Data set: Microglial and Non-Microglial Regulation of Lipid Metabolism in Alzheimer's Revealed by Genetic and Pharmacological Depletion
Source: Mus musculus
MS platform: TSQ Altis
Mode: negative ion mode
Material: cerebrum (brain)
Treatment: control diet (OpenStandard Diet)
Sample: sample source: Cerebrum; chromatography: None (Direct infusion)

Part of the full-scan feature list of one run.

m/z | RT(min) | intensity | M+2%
995.6 | 0.29 | 9.4e4 | -
765.0 | 0.29 | 8.9e4 | -
596.7 | 0.29 | 8.8e4 | -
757.2 | 0.29 | 8.7e4 | -
952.1 | 0.29 | 8.3e4 | -
998.4 | 0.29 | 7.9e4 | -
924.8 | 0.29 | 7.8e4 | -
641.9 | 0.29 | 7.6e4 | -
869.9 | 0.29 | 7.5e4 | -
640.6 | 0.29 | 7.4e4 | -
683.8 | 0.29 | 7.3e4 | -
926.2 | 0.29 | 7.2e4 | -
656.2 | 0.29 | 7.2e4 | -
896.4 | 0.29 | 7.2e4 | -
524.3 | 0.29 | 7.1e4 | -
913.3 | 0.29 | 6.6e4 | -
967.5 | 0.29 | 6.3e4 | -
899.7 | 0.29 | 6.2e4 | -
903.8 | 0.29 | 5.7e4 | -
632.2 | 0.29 | 5.2e4 | -
500.8 | 0.30 | 1.5e5 | -
545.7 | 0.30 | 1.2e5 | -
692.7 | 0.30 | 1.1e5 | -
754.5 | 0.30 | 1.0e5 | -
943.1 | 0.30 | 9.5e4 | -
551.8 | 0.30 | 9.4e4 | -
811.9 | 0.30 | 9.2e4 | -
781.0 | 0.30 | 9.0e4 | -
525.8 | 0.30 | 8.8e4 | -
615.7 | 0.30 | 8.7e4 | -
740.9 | 0.30 | 8.6e4 | -
589.0 | 0.30 | 8.6e4 | -
639.4 | 0.30 | 8.1e4 | -
950.9 | 0.30 | 8.0e4 | -
515.8 | 0.30 | 7.9e4 | -
915.8 | 0.30 | 7.7e4 | -
733.2 | 0.30 | 7.4e4 | -
921.7 | 0.30 | 7.4e4 | -
982.9 | 0.30 | 7.3e4 | -
906.9 | 0.30 | 7.1e4 | -
946.8 | 0.30 | 6.9e4 | -
877.0 | 0.30 | 6.9e4 | -
582.3 | 0.30 | 6.8e4 | -
912.3 | 0.30 | 6.0e4 | -
650.3 | 0.30 | 6.0e4 | -
744.1 | 0.31 | 1.5e5 | -
851.2 | 0.31 | 1.2e5 | -
803.6 | 0.31 | 1.0e5 | -
876.6 | 0.31 | 1.0e5 | -
665.4 | 0.31 | 1.0e5 | -
612.1 | 0.31 | 9.7e4 | -
927.0 | 0.31 | 9.4e4 | -
581.7 | 0.31 | 9.0e4 | -
713.3 | 0.31 | 8.9e4 | -
979.8 | 0.31 | 8.4e4 | -
975.1 | 0.31 | 8.2e4 | -
566.6 | 0.31 | 8.1e4 | -
731.3 | 0.31 | 7.8e4 | -
676.7 | 0.31 | 7.5e4 | -
982.5 | 0.31 | 6.9e4 | -
997.6 | 0.31 | 6.5e4 | -
929.5 | 0.31 | 6.5e4 | -
934.0 | 0.31 | 6.4e4 | -
966.4 | 0.31 | 6.0e4 | -
950.4 | 0.31 | 4.8e4 | -
540.8 | 0.32 | 1.7e5 | -
539.7 | 0.32 | 1.3e5 | -
742.4 | 0.32 | 1.2e5 | -
853.1 | 0.32 | 1.0e5 | -
660.1 | 0.32 | 9.4e4 | -
724.1 | 0.32 | 8.6e4 | -
916.8 | 0.32 | 8.6e4 | -
624.0 | 0.32 | 8.5e4 | -
622.5 | 0.32 | 8.3e4 | -
584.6 | 0.32 | 8.1e4 | -
588.1 | 0.32 | 7.9e4 | -
941.6 | 0.32 | 7.3e4 | -
925.3 | 0.32 | 6.5e4 | -
992.0 | 0.32 | 6.5e4 | -
635.3 | 0.32 | 5.2e4 | -
613.0 | 0.33 | 1.1e5 | -
700.4 | 0.33 | 1.0e5 | -
715.6 | 0.33 | 9.8e4 | -
567.1 | 0.33 | 9.3e4 | -
627.8 | 0.33 | 9.3e4 | -
641.6 | 0.33 | 7.8e4 | -
669.1 | 0.33 | 7.0e4 | -
989.6 | 0.33 | 6.5e4 | -
611.0 | 0.33 | 6.5e4 | -
987.6 | 0.33 | 6.3e4 | -
959.4 | 0.33 | 6.3e4 | -
992.5 | 0.33 | 5.9e4 | -
538.7 | 0.33 | 1.6e5 | -
806.0 | 0.33 | 1.6e5 | -
600.8 | 0.33 | 1.3e5 | -
901.8 | 0.33 | 1.2e5 | -
759.3 | 0.33 | 1.1e5 | -
649.4 | 0.33 | 1.1e5 | -
604.8 | 0.33 | 9.8e4 | -
634.8 | 0.33 | 9.6e4 | -
550.6 | 0.33 | 9.4e4 | -
995.1 | 0.33 | 9.1e4 | -
964.4 | 0.33 | 9.0e4 | -
704.9 | 0.33 | 8.7e4 | -
555.3 | 0.33 | 8.5e4 | -
956.0 | 0.33 | 8.0e4 | -
910.4 | 0.33 | 7.7e4 | -
568.8 | 0.33 | 7.5e4 | -
662.8 | 0.33 | 7.3e4 | -
706.6 | 0.33 | 7.2e4 | -
963.0 | 0.33 | 7.2e4 | -
631.8 | 0.33 | 6.6e4 | -
940.5 | 0.33 | 6.1e4 | -
757.9 | 0.33 | 6.1e4 | -
557.7 | 0.34 | 1.4e5 | -
546.4 | 0.34 | 1.3e5 | -
865.5 | 0.34 | 1.2e5 | -
729.4 | 0.34 | 1.1e5 | -
944.5 | 0.34 | 1.1e5 | -
684.7 | 0.34 | 1.1e5 | -
626.8 | 0.34 | 1.1e5 | -
614.9 | 0.34 | 1.1e5 | -
524.8 | 0.34 | 1.0e5 | -
964.8 | 0.34 | 1.0e5 | -
617.4 | 0.34 | 9.8e4 | -
906.5 | 0.34 | 9.8e4 | -
985.6 | 0.34 | 9.3e4 | -
616.6 | 0.34 | 9.2e4 | -
655.7 | 0.34 | 9.2e4 | -
871.8 | 0.34 | 8.2e4 | -
602.9 | 0.34 | 7.9e4 | -
879.9 | 0.34 | 6.6e4 | -
868.2 | 0.34 | 6.5e4 | -
946.2 | 0.34 | 6.2e4 | -
931.3 | 0.34 | 5.6e4 | -
898.7 | 0.34 | 5.5e4 | -
974.3 | 0.34 | 4.7e4 | -
702.0 | 0.35 | 1.3e5 | -
785.4 | 0.35 | 1.1e5 | -
571.0 | 0.35 | 1.1e5 | -
739.9 | 0.35 | 9.6e4 | -
597.8 | 0.35 | 9.2e4 | -
662.2 | 0.35 | 8.5e4 | -
619.6 | 0.35 | 8.2e4 | -
552.4 | 0.35 | 7.9e4 | -
873.5 | 0.35 | 7.4e4 | -
936.6 | 0.35 | 7.3e4 | -
676.1 | 0.35 | 6.7e4 | -
734.0 | 0.35 | 6.5e4 | -
625.8 | 0.35 | 5.6e4 | -
990.8 | 0.35 | 5.4e4 | -
556.8 | 0.36 | 1.6e5 | -
564.8 | 0.36 | 1.3e5 | -
725.1 | 0.36 | 1.2e5 | -
522.8 | 0.36 | 1.1e5 | -
578.6 | 0.36 | 1.1e5 | -
595.8 | 0.36 | 9.0e4 | -
636.5 | 0.36 | 8.9e4 | -
828.3 | 0.36 | 8.6e4 | -
589.8 | 0.36 | 8.4e4 | -
571.9 | 0.36 | 8.3e4 | -
689.6 | 0.36 | 7.9e4 | -
869.1 | 0.36 | 7.8e4 | -
856.8 | 0.36 | 7.8e4 | -
667.7 | 0.36 | 7.7e4 | -
999.2 | 0.36 | 7.5e4 | -
989.0 | 0.36 | 7.4e4 | -
674.2 | 0.36 | 7.0e4 | -
925.8 | 0.36 | 6.5e4 | -
996.0 | 0.36 | 4.6e4 | -
722.9 | 0.37 | 1.1e5 | -
537.7 | 0.37 | 1.1e5 | -
512.8 | 0.37 | 9.5e4 | -
652.8 | 0.37 | 9.5e4 | -
583.7 | 0.37 | 8.6e4 | -
643.0 | 0.37 | 8.0e4 | -
621.0 | 0.37 | 7.8e4 | -
579.7 | 0.37 | 7.7e4 | -
530.0 | 0.37 | 7.5e4 | -
605.4 | 0.37 | 7.0e4 | -
632.5 | 0.37 | 6.6e4 | -
955.2 | 0.37 | 4.4e4 | -
555.9 | 0.38 | 1.5e5 | -
829.1 | 0.38 | 1.2e5 | -
570.6 | 0.38 | 9.7e4 | -
704.0 | 0.38 | 9.1e4 | -
697.9 | 0.38 | 8.7e4 | -
670.8 | 0.38 | 8.3e4 | -
535.8 | 0.38 | 8.2e4 | -
973.0 | 0.38 | 7.9e4 | -
698.9 | 0.38 | 7.6e4 | -
622.0 | 0.38 | 7.4e4 | -
503.8 | 0.38 | 7.3e4 | -
915.1 | 0.38 | 7.3e4 | -
650.6 | 0.38 | 7.3e4 | -
947.3 | 0.38 | 6.6e4 | -
635.7 | 0.38 | 6.5e4 | -
923.7 | 0.38 | 6.0e4 | -
978.8 | 0.38 | 5.8e4 | -
530.8 | 0.38 | 1.3e5 | -
504.8 | 0.38 | 1.1e5 | -
681.7 | 0.38 | 9.6e4 | -
614.4 | 0.38 | 9.2e4 | -
636.8 | 0.38 | 8.6e4 | -
648.7 | 0.38 | 8.5e4 | -
932.9 | 0.38 | 8.1e4 | -
876.3 | 0.38 | 7.9e4 | -
604.0 | 0.38 | 7.6e4 | -
570.1 | 0.38 | 7.6e4 | -
664.5 | 0.38 | 6.9e4 | -
585.6 | 0.38 | 6.7e4 | -
607.1 | 0.38 | 6.6e4 | -
510.6 | 0.38 | 6.5e4 | -
951.8 | 0.38 | 5.8e4 | -
841.4 | 0.39 | 1.4e5 | -
630.7 | 0.39 | 1.1e5 | -
567.8 | 0.39 | 1.1e5 | -
643.9 | 0.39 | 1.1e5 | -
551.4 | 0.39 | 9.9e4 | -
520.3 | 0.39 | 9.7e4 | -
696.5 | 0.39 | 9.5e4 | -
523.8 | 0.39 | 8.3e4 | -
870.8 | 0.39 | 8.2e4 | -
689.9 | 0.39 | 7.8e4 | -
983.9 | 0.39 | 5.9e4 | -
925.3 | 0.39 | 5.8e4 | -
641.1 | 0.39 | 5.3e4 | -
938.1 | 0.39 | 5.1e4 | -
988.0 | 0.39 | 4.4e4 | -
597.0 | 0.40 | 1.3e5 | -
542.9 | 0.40 | 1.1e5 | -
549.7 | 0.40 | 1.1e5 | -
602.5 | 0.40 | 1.0e5 | -
547.6 | 0.40 | 1.0e5 | -
665.0 | 0.40 | 9.6e4 | -
548.6 | 0.40 | 9.6e4 | -
669.8 | 0.40 | 9.3e4 | -
721.3 | 0.40 | 9.1e4 | -
654.0 | 0.40 | 8.9e4 | -
657.5 | 0.40 | 8.1e4 | -
605.9 | 0.40 | 8.0e4 | -
621.5 | 0.40 | 8.0e4 | -
639.9 | 0.40 | 7.8e4 | -
617.0 | 0.40 | 7.7e4 | -
583.1 | 0.40 | 7.5e4 | -
584.9 | 0.40 | 7.5e4 | -
607.9 | 0.40 | 7.3e4 | -
664.0 | 0.40 | 6.9e4 | -
515.4 | 0.40 | 6.1e4 | -
955.5 | 0.40 | 4.9e4 | -
571.4 | 0.41 | 1.2e5 | -
737.1 | 0.41 | 1.2e5 | -
638.8 | 0.41 | 1.1e5 | -
516.8 | 0.41 | 1.1e5 | -
930.0 | 0.41 | 7.5e4 | -
714.8 | 0.42 | 8.4e4 | -
953.0 | 0.42 | 5.3e4 | -
993.9 | 0.42 | 3.8e4 | -
808.6 | 0.43 | 1.9e5 | -
859.6 | 0.43 | 7.2e4 | -
586.1 | 0.43 | 9.8e4 | -
828.6 | 0.43 | 5.6e4 | -
972.5 | 0.43 | 5.0e4 | -
784.1 | 0.44 | 1.8e5 | -
639.3 | 0.44 | 8.0e4 | -
534.1 | 0.44 | 6.5e4 | -
931.8 | 0.44 | 4.2e4 | -
928.3 | 0.44 | 3.8e4 | -
689.4 | 0.45 | 9.4e4 | -
960.1 | 0.45 | 2.3e4 | -
905.2 | 0.47 | 6.9e4 | -
564.3 | 0.47 | 6.6e4 | -
988.4 | 0.47 | 4.0e4 | -
